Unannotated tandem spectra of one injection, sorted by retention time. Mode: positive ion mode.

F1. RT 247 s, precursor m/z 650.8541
229.1557  100
110.0714  19
451.1861  15
564.2679  12
351.1685  11
230.1584  11
183.1500  10
336.1636  10
626.8526  9
611.8472  9
421.1743  8
392.7054  8
230.1146  7
534.2582  7
360.1725  7
407.7117  6
322.1660  6
612.3486  6
216.1256  6
497.7729  6
337.1413  6
251.1515  5
201.1240  5
70.0665  5
627.3558  5
337.1717  5
211.1455  5
86.0964  4

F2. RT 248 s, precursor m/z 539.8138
229.1556  100
110.0714  19
230.1585  16
473.2170  16
308.1625  16
336.1571  15
443.2042  14
70.0660  14
491.2270  13
251.1529  10
223.1550  9
306.1447  9
183.1489  8
354.1718  7
326.1735  6
278.1519  6
474.2184  6
231.0987  5
374.2189  5
223.0735  5
365.1967  5
159.0932  5
348.1718  5
327.1785  5
445.2252  5
461.2930  5
492.2331  4
86.0981  4

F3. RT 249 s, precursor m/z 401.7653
251.1522  100
166.0620  43
364.2360  34
223.1551  31
229.1555  26
234.1260  26
110.0715  26
376.2016  23
178.1352  17
252.1558  13
233.1429  12
365.2393  11
70.0663  10
183.1499  9
261.1347  9
279.1446  7
138.0665  7
346.2275  7
86.0981  7
230.1597  5
211.1456  4
235.1274  4
224.1600  4
167.0632  4
111.0732  4
377.2022  4
206.1303  4
190.1318  3

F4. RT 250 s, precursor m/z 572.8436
229.1559  100
343.1628  24
110.0718  21
565.3107  20
230.1579  16
229.1198  11
201.1243  11
251.1512  11
365.1964  10
70.0668  7
223.1560  7
183.1504  6
566.3147  6
456.2485  5
494.2385  5
428.2545  5
548.2872  4
244.1295  4
164.1172  4
344.1674  4
244.0956  4
478.2778  4
366.1972  4
120.0822  3
461.2857  3
211.1448  3
376.1983  3
435.2044  3

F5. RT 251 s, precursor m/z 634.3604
136.0760  100
249.1609  39
536.2377  21
334.1778  17
86.0970  17
243.1362  14
183.1499  13
520.2885  11
185.1652  11
277.1556  10
175.1194  10
337.2266  10
529.3489  8
193.0987  8
225.1240  7
137.0791  7
537.2413  7
342.2041  7
342.2413  6
213.1639  5
371.1908  5
155.0824  5
156.0760  5
250.1654  5
462.2751  4
271.1812  4
72.0814  4
258.1095  4

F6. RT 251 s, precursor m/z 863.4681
244.1303  100
245.1330  14
147.0770  13
300.1937  12
201.1242  9
365.2209  8
337.2253  8
655.3453  5
609.3423  5
299.1368  5
227.1038  5
463.2579  4
776.4351  4
281.1268  4
173.1292  3
412.2226  3
707.3827  2
212.1037  2
301.1971  2
560.3109  2
394.2114  2
366.2221  2
758.4231  2

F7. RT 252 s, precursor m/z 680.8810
229.1558  100
217.0825  16
230.1587  14
189.0874  7
110.0716  6
251.1517  6
316.1519  5
672.3231  5
559.2393  4
171.0773  4
70.0663  4
183.1496  4
365.1957  4
494.2388  4
607.3229  3
461.2898  3
445.1950  3
223.1562  3
593.3080  3
343.1637  3
673.3246  2
244.0936  2
478.2796  2
211.1445  2
461.7376  2

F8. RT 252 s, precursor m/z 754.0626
120.0813  100
267.1502  98
295.1451  87
217.1340  34
394.2153  31
227.1036  29
268.1534  19
326.1732  19
245.1294  18
296.1486  16
748.8879  11
749.3883  10
199.1085  10
121.0853  10
169.0970  9
395.2191  9
734.3826  9
733.8835  9
219.1493  9
247.1447  8
141.1030  8
465.2508  7
473.2396  6
244.0938  6
375.1854  6
246.1327  5
129.1029  5
318.1831  5

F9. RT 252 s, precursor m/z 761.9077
229.1559  100
230.1590  13
734.8907  13
719.8859  12
735.3931  11
720.3878  10
110.0716  10
735.8959  6
439.2949  6
444.2010  6
183.1503  5
720.8900  5
459.2069  5
500.7433  4
515.7482  4
605.8100  4
211.1444  4
251.1508  4
295.0956  4
325.1051  4
620.8163  3
607.3231  3
281.0786  3
667.2607  3
752.9026  3
606.3132  3
459.7074  3
136.0395  3

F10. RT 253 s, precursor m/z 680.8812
229.1558  100
217.0827  17
230.1588  14
110.0717  9
189.0877  8
251.1516  6
316.1519  6
672.3236  6
171.0772  5
559.2394  5
70.0662  5
183.1498  5
365.1956  4
494.2386  4
607.3246  4
223.1558  4
445.1954  4
343.1635  3
461.2888  3
593.3080  3
478.2786  2
211.1450  2
244.0940  2
461.7391  2
655.2987  2

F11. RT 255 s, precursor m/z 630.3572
229.1558  100
187.1086  33
230.1589  14
110.0720  12
458.1911  11
215.1037  10
571.2744  9
251.1515  8
344.1471  7
70.0666  6
494.2387  6
223.1566  5
183.1501  5
607.3209  5
244.0940  5
188.1107  4
461.2865  4
365.1954  4
142.0873  3
459.1931  3
543.2806  3
572.2786  3
478.2791  3
466.2428  2
211.1444  2
376.1998  2
216.1028  2
226.0825  2

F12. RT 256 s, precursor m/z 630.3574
229.1556  100
187.1088  36
110.0716  14
230.1588  14
215.1034  12
458.1907  11
571.2761  9
70.0665  8
251.1512  7
344.1473  7
494.2387  6
607.3241  6
244.0934  6
223.1568  5
183.1503  5
365.1947  5
188.1116  4
142.0865  3
543.2809  3
461.2871  3
466.2433  3
459.1941  3
86.0971  3
231.1662  3
572.2779  2
211.1451  2
216.1022  2
478.2816  2

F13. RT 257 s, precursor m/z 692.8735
267.1507  100
295.1457  98
120.0813  77
676.3708  44
394.2149  31
326.1730  28
227.1039  26
296.1490  22
268.1543  21
351.2045  19
677.3735  19
217.1347  17
245.1298  16
460.7502  11
450.2747  10
471.2267  10
395.2184  9
204.1352  9
473.2415  9
247.1450  8
219.1501  8
121.0844  8
570.2961  7
465.2525  7
461.2522  7
199.1089  6
318.1833  6
445.2469  5

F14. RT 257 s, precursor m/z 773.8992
473.2790  100
474.2818  35
344.1838  32
376.2247  14
583.3267  14
227.1037  13
296.1984  12
245.1295  11
342.1829  10
199.1458  10
624.3745  9
197.1289  8
455.2668  8
295.1460  8
395.2679  7
199.1081  7
475.2840  7
120.0816  7
217.1350  6
169.1345  6
345.1862  5
584.3314  5
525.3071  5
572.3479  5
267.1510  5
606.3638  5
279.1725  5
230.1151  5

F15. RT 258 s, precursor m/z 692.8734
267.1508  100
295.1460  93
120.0813  84
676.3708  41
326.1731  30
227.1040  29
394.2153  28
268.1544  22
296.1494  20
351.2051  19
217.1346  18
677.3735  16
245.1295  16
450.2747  10
204.1354  10
473.2420  9
460.7511  9
471.2273  9
395.2181  8
219.1501  8
247.1455  8
121.0844  8
199.1084  7
570.2957  7
461.2519  6
465.2528  6
298.1772  6
445.2485  6

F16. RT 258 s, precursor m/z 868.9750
229.1560  100
842.4603  25
841.9594  21
827.4557  17
826.9544  16
230.1590  13
295.1666  13
860.4720  12
842.9622  12
859.9695  12
439.2944  11
265.1557  11
827.9568  10
331.1885  8
313.1779  7
323.1620  7
110.0719  7
860.9733  7
293.1516  7
279.1362  6
261.1248  5
258.1463  5
211.1457  5
727.8846  5
187.1457  5
251.1453  5
712.8791  5
843.4621  5

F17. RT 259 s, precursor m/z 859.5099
859.5096  100
258.1100  61
730.9573  51
230.1149  48
169.1344  47
850.5040  47
851.0052  46
731.4590  45
197.1296  36
615.8753  35
441.3104  31
437.2069  30
231.1719  28
851.5061  28
616.3766  26
240.0992  24
731.9611  23
567.3176  22
559.3337  22
338.1372  20
211.1452  19
409.2113  19
454.2327  19
310.2142  18
212.1042  17
672.4177  17
744.4267  16
510.8057  16

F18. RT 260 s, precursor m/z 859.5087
859.5091  100
258.1098  69
230.1146  56
169.1343  55
730.9567  50
850.5037  45
851.0038  44
731.4585  43
197.1296  41
615.8746  39
441.3099  33
437.2066  31
231.1717  31
240.0991  30
851.5066  28
616.3768  27
559.3330  24
310.2142  24
338.1369  23
211.1452  23
731.9600  23
567.3170  23
212.1038  21
409.2107  21
454.2321  21
510.8059  19
355.1638  18
672.4170  17

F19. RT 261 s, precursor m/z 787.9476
229.1559  100
187.1451  67
215.1402  27
230.1590  13
431.2163  8
787.9476  8
188.1484  7
607.3236  5
316.1884  5
439.2947  5
110.0719  5
494.2393  5
251.1517  4
217.0832  4
530.2852  4
216.1435  3
689.4379  3
461.2905  3
413.2055  3
183.1500  3
779.4431  3
365.1955  3
672.3244  3
478.2800  3
502.2903  3
316.1533  3
512.2725  3
708.3353  3

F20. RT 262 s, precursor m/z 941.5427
941.5431  100
292.1308  65
421.1744  57
136.0760  35
441.3097  23
730.9572  21
181.0980  21
730.3816  20
825.9586  19
826.4608  16
731.4586  16
882.5016  15
883.0028  14
231.1714  14
617.2971  13
615.8749  13
211.1450  11
422.1772  11
169.1343  11
197.1293  10
275.1039  10
293.1338  10
258.1098  9
883.5039  8
826.9611  8
787.4043  8
795.4789  8
769.4149  8

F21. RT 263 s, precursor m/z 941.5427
941.5428  100
292.1309  72
421.1745  59
136.0762  40
181.0980  25
441.3099  24
730.9573  23
730.3815  21
825.9589  20
826.4600  17
731.4582  16
882.5012  16
883.0018  15
231.1714  15
615.8748  14
617.2970  14
211.1453  14
169.1342  13
197.1294  12
422.1769  12
275.1041  12
293.1339  12
258.1099  10
826.9610  9
616.3763  9
183.1502  9
559.3331  8
795.4794  8

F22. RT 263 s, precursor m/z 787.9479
229.1557  100
187.1449  72
215.1401  29
230.1585  13
431.2157  8
188.1482  8
787.9468  6
316.1880  5
607.3233  5
251.1507  5
110.0717  5
439.2951  5
494.2376  4
216.1428  4
217.0829  4
183.1505  4
530.2853  3
502.2887  3
365.1947  3
461.2898  3
342.2406  3
211.1440  3
316.1533  3
70.0662  3
689.4354  3
413.2075  3
478.2811  3
779.4420  3

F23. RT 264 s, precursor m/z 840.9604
475.2254  100
583.3280  93
227.1038  88
624.3757  88
326.1731  57
296.1989  51
525.3066  44
606.3651  39
584.3307  35
625.3786  32
395.2679  32
455.2678  30
409.2117  29
476.2285  25
508.2815  24
199.1087  24
197.1295  23
249.1283  21
230.1147  21
342.1835  20
607.3603  19
426.2373  19
507.2959  17
809.4253  16
169.1343  16
327.1740  15
472.2945  14
526.3096  13

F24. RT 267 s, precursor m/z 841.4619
245.1145  100
583.3287  57
455.2679  24
475.2250  24
227.1049  23
453.2482  23
584.3297  22
340.1637  22
296.1985  21
653.3652  21
187.1452  19
342.1833  19
226.1201  17
827.4326  17
120.0814  16
638.3550  16
624.3748  14
246.1193  14
326.1736  13
197.1305  13
427.2651  12
472.2968  11
525.3059  10
654.3696  9
555.3324  9
173.1298  9
70.0668  9
395.2671  9

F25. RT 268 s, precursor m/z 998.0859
998.0855  100
405.2164  53
534.2597  52
258.1100  33
441.3101  26
249.1615  24
277.1566  20
843.4673  18
730.9573  17
882.5016  17
883.0031  15
421.1754  14
535.2626  14
136.0762  14
101.0717  14
292.1311  13
730.3821  13
939.0453  13
731.4584  12
406.2180  12
939.5457  12
211.1451  12
231.1721  11
506.2642  10
883.5034  9
197.1295  9
615.8753  8
900.4898  8

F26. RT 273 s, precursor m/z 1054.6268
1054.6272  100
647.3436  48
292.1306  26
227.1763  25
421.1740  24
441.3096  22
136.0759  19
518.3003  17
648.3466  16
199.1812  14
939.5439  13
939.0425  13
534.2585  13
956.5505  12
390.2407  12
258.1093  12
996.0868  10
995.5845  10
843.4663  10
619.3486  10
730.9561  10
211.1449  8
407.2679  7
941.0414  7
731.4587  7
940.0461  7
231.1709  7
405.2156  7

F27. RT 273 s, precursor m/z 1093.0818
640.3698  100
344.1830  47
392.1954  43
323.1724  37
641.3728  32
187.1445  32
491.2622  32
410.2056  29
926.5042  27
395.2292  17
583.3269  16
120.0809  16
215.1390  16
543.3184  15
212.1400  15
526.2725  12
509.2742  12
673.3430  11
927.5044  11
295.1792  10
227.1034  10
187.1088  10
296.1619  10
226.1195  10
492.2669  10
382.2111  9
295.1410  9
345.1864  9

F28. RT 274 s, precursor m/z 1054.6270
1054.6266  100
647.3437  55
292.1304  32
421.1741  30
227.1763  29
441.3093  24
136.0760  21
518.3006  21
648.3462  18
199.1812  16
534.2587  16
390.2407  15
939.0428  13
939.5424  13
258.1096  13
956.5505  13
619.3484  12
995.5848  10
843.4657  10
996.0862  10
730.9565  10
407.2676  9
211.1449  9
405.2153  8
731.4578  8
231.1712  8
941.0405  7
181.0980  7

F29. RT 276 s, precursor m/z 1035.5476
640.3695  100
392.1952  53
323.1734  40
641.3718  33
410.2055  32
491.2639  29
395.2304  22
120.0817  20
526.2715  17
543.3176  14
344.1834  14
673.3398  13
809.3829  12
393.1967  12
212.1412  11
922.4699  11
295.1407  11
509.2744  11
296.1633  10
492.2668  9
159.1129  9
231.1716  9
187.1077  9
942.8280  9
943.1658  9
226.1190  9
463.2688  9
278.1511  9

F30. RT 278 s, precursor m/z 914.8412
583.3261  100
475.2244  95
653.3644  82
227.1039  76
453.2479  58
326.1726  47
340.1631  43
638.3533  38
455.2674  34
584.3289  33
654.3676  32
342.1826  26
226.1195  25
249.1282  25
635.3561  24
476.2286  24
199.1090  22
908.4933  19
296.1978  17
636.3441  16
809.4252  16
540.2805  16
472.2957  15
150.0591  15
545.8010  15
197.1291  15
425.2570  15
834.4775  15

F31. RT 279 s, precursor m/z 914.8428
583.3263  100
475.2247  98
653.3647  76
227.1031  67
453.2483  50
326.1732  46
340.1637  42
638.3530  36
584.3303  34
455.2672  33
654.3687  26
342.1828  25
476.2273  25
226.1195  24
249.1281  23
635.3546  23
199.1085  21
809.4256  18
908.4918  18
472.2939  16
296.1974  16
537.3043  16
540.2806  16
545.8013  15
636.3453  15
197.1291  15
425.2536  14
555.3331  14

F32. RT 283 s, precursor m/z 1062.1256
1062.1260  100
662.3435  70
390.2411  63
227.1762  58
436.1740  40
441.3102  40
136.0764  37
307.1303  37
533.2989  35
549.2592  32
634.3478  24
199.1814  23
279.1353  22
663.3458  22
730.9591  20
273.1102  19
971.5492  19
211.1454  19
231.1716  18
731.4559  17
391.2436  16
583.3254  15
420.2179  14
947.0451  14
946.5448  13
858.4680  13
227.1034  13
505.3065  12

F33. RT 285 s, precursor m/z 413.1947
120.0812  100
399.6784  20
358.1609  13
400.1803  12
121.0837  12
335.1569  10
326.1406  9
358.6587  7
103.0528  7
255.1140  7
222.1033  6
335.6636  5
174.1319  5
398.6820  5

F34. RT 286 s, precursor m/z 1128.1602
1128.1611  100
261.1608  77
374.2450  64
794.4125  51
441.3097  37
233.1662  29
795.4148  23
421.1736  22
405.2159  21
665.3707  20
537.3090  20
292.1303  20
244.1306  19
534.2589  13
262.1639  13
509.3145  13
1012.5783  13
1103.6191  12
375.2499  12
258.1092  12
1094.6807  11
211.1447  11
120.0812  11
681.3276  11
442.3116  11
640.3694  10
136.0758  10
1069.1210  10

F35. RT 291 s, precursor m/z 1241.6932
441.3098  100
1131.5847  97
864.4557  88
1151.7015  86
649.3262  86
734.3775  82
730.9572  79
1131.0845  78
864.9563  76
808.4139  76
1241.6938  74
807.9138  74
921.4996  70
920.9960  69
731.4592  68
734.8804  66
1132.0839  64
1152.7048  61
649.8273  56
865.4556  55
722.8592  49
1094.6804  48
779.4030  45
640.3691  41
613.8067  41
723.3640  40
922.0001  40
779.9023  39

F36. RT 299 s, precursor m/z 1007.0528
475.2243  100
583.3267  97
227.1038  66
300.1930  59
340.1643  49
326.1727  49
638.3549  41
201.1239  41
455.2662  38
584.3286  36
453.2481  34
933.5460  29
342.1817  26
908.4932  25
226.1195  25
476.2269  24
249.1275  24
463.2581  23
809.4244  22
707.3785  21
609.3441  20
365.2201  20
968.0288  19
199.1087  18
472.2945  17
537.3044  16
968.5279  16
296.1984  16

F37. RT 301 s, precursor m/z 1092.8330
655.3720  100
392.1950  66
410.2056  59
491.2631  50
654.3831  49
323.1719  48
640.3685  47
187.1450  47
407.1942  43
120.0809  39
395.2306  36
656.3734  34
526.2722  30
425.2047  30
338.1728  28
506.2615  27
673.3401  25
231.1723  25
215.1411  22
641.3720  19
296.1603  18
187.1095  17
492.2652  16
146.1184  16
393.1956  16
367.2378  15
509.2754  14
1014.5347  14

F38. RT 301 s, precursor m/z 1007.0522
583.3272  100
457.2685  92
227.1045  89
300.1922  83
201.1253  68
340.1618  60
326.1718  57
453.2473  51
475.2232  47
638.3536  46
455.2640  41
199.1084  37
197.1274  37
226.1204  36
584.3278  35
365.2195  33
463.2552  33
458.2718  29
342.1809  28
585.3298  27
136.0765  26
425.2540  26
933.5469  25
809.4207  24
231.0984  24
834.4713  24
169.1342  23
392.1916  23

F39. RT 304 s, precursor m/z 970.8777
231.1714  100
339.2044  89
441.3098  60
656.3108  59
211.1452  52
183.1500  51
344.1298  49
730.9575  49
916.4666  48
219.0810  46
803.3818  45
410.2429  44
136.0760  42
169.1343  42
670.3968  41
731.4583  39
783.4817  38
557.3113  35
292.1301  35
421.1744  34
197.1295  33
615.8748  31
247.0759  31
86.0972  30
258.1092  29
585.2731  29
457.2139  27
921.5367  25

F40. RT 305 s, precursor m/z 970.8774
231.1713  100
339.2047  94
656.3111  65
441.3096  60
211.1449  59
183.1500  56
219.0810  51
916.4651  51
344.1293  50
670.3961  49
136.0758  48
410.2431  48
730.9573  44
169.1339  44
803.3806  43
783.4802  42
731.4579  38
292.1306  38
557.3120  37
197.1293  37
247.0758  34
421.1745  34
615.8745  33
86.0973  33
258.1095  33
585.2740  29
457.2139  27
921.5367  24

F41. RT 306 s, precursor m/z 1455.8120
1455.8129  100
1029.5494  41
916.4651  39
656.3109  36
803.3802  31
339.2046  30
441.3092  24
1151.7006  23
1030.5535  22
917.4680  19
410.2424  17
1192.6160  16
1152.7032  15
585.2737  15
1449.7191  13
804.3840  12
557.3107  12
657.3123  12
344.1290  12
670.3963  12
898.5535  11
1193.6169  11
1094.6780  10
742.4528  10
457.2143  9
1450.7230  9
1031.5541  9
211.1451  8

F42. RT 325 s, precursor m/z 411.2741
411.2721  100
286.1455  70
409.2583  68
287.1464  15
179.0324  12
355.2638  11
254.1180  8
175.1497  7
356.2653  7
133.1025  6
109.1031  6
147.1149  6
227.1741  5
161.1394  5
163.1124  5
303.0958  5
105.0713  4
203.1848  4
199.1461  4
343.2631  4
181.1251  4
213.1649  4
271.2040  4
394.2020  4
397.3048  4

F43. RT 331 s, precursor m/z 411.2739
411.2735  100
409.2586  64
395.2962  4
145.1029  4
159.1199  3
269.1383  3
119.0857  3
211.1484  2
187.1520  2
197.1338  2
189.1285  2
161.1353  2
239.1789  2
157.1021  2
133.0978  2
213.1657  2
131.0827  2
135.1115  2
155.0145  2
203.1490  2
95.0890  2
351.1815  2
107.0856  2
147.1172  1
175.1469  1
271.2269  1
171.1181  1
141.0932  1

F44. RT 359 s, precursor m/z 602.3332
299.2591  100
518.2906  41
188.0922  38
300.2622  28
500.2802  14
140.0705  13
152.0723  13
519.2953  12
294.0767  12
122.0602  10
206.1022  9
220.0395  8
170.0809  7
548.2994  6
501.2794  6
335.2225  5
357.2835  4
123.0638  4
134.0614  3
520.2953  3
106.0618  3
599.3695  3
324.0910  2
566.3129  2
276.0646  2
585.3493  2

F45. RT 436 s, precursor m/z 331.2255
331.2262  100
240.2664  13
91.0538  4
241.2706  4
149.0609  3
187.1127  3

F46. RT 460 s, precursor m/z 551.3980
374.2588  100
337.2056  76
374.7604  62
197.1197  36
206.1247  28
149.0115  20
375.2614  18
338.2083  15
243.1437  15
131.0016  14
319.1957  14
263.2362  11
167.0231  11
355.2160  10
393.2319  8
337.2742  7
223.0502  4
109.1015  3
375.7611  3
394.2351  3
339.2083  3
112.0286  2
320.1997  2
245.2274  2
356.2197  2
121.1008  2
135.1169  2
376.2560  2

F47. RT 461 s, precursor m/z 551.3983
374.2586  100
337.2060  85
374.7616  58
206.1253  38
197.1201  36
149.0123  26
375.2615  21
338.2088  21
243.1433  19
319.1968  18
131.0015  17
355.2165  16
167.0230  14
263.2391  10
393.2337  9
337.2761  6
509.2770  5
161.1314  5
95.0850  4
123.1154  4
137.1318  4
375.7635  4
394.2392  4
223.0495  4
109.1012  3
549.3468  3
264.2421  3
376.2559  3

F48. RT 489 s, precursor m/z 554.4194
376.2725  100
339.2213  47
376.7742  46
244.1504  37
357.2319  19
207.1335  12
340.2269  12
149.0152  11
321.2094  11
377.2782  10
223.0494  9
112.0285  9
413.2587  7
551.6342  7
358.2363  7
339.2915  7
395.2493  6
551.3517  6
121.0343  6
131.0015  6
167.0229  5
245.1562  4
552.3661  4
97.1014  4
265.2576  4
279.2346  4
123.1153  4

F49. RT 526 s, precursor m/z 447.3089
447.3080  100
337.2717  11
145.0854  8
338.2780  7
165.0892  6
359.2554  5
337.2056  4

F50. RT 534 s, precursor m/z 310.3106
310.3109  100
88.0754  6
142.1201  4

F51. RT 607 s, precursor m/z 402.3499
137.0594  100
177.0917  67
138.0669  46
402.3502  44
136.0522  27
150.0663  14
178.0958  10
109.0645  8
139.0682  8
149.0596  6
191.1068  6
151.0760  4
192.1093  4
149.0962  4
108.0577  4
121.0648  3
162.0655  3
163.0760  3
124.0534  3
125.0608  3
115.9616  3
159.0820  3
123.0426  3

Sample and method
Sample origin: Mus musculus
Instrument: impact
Method: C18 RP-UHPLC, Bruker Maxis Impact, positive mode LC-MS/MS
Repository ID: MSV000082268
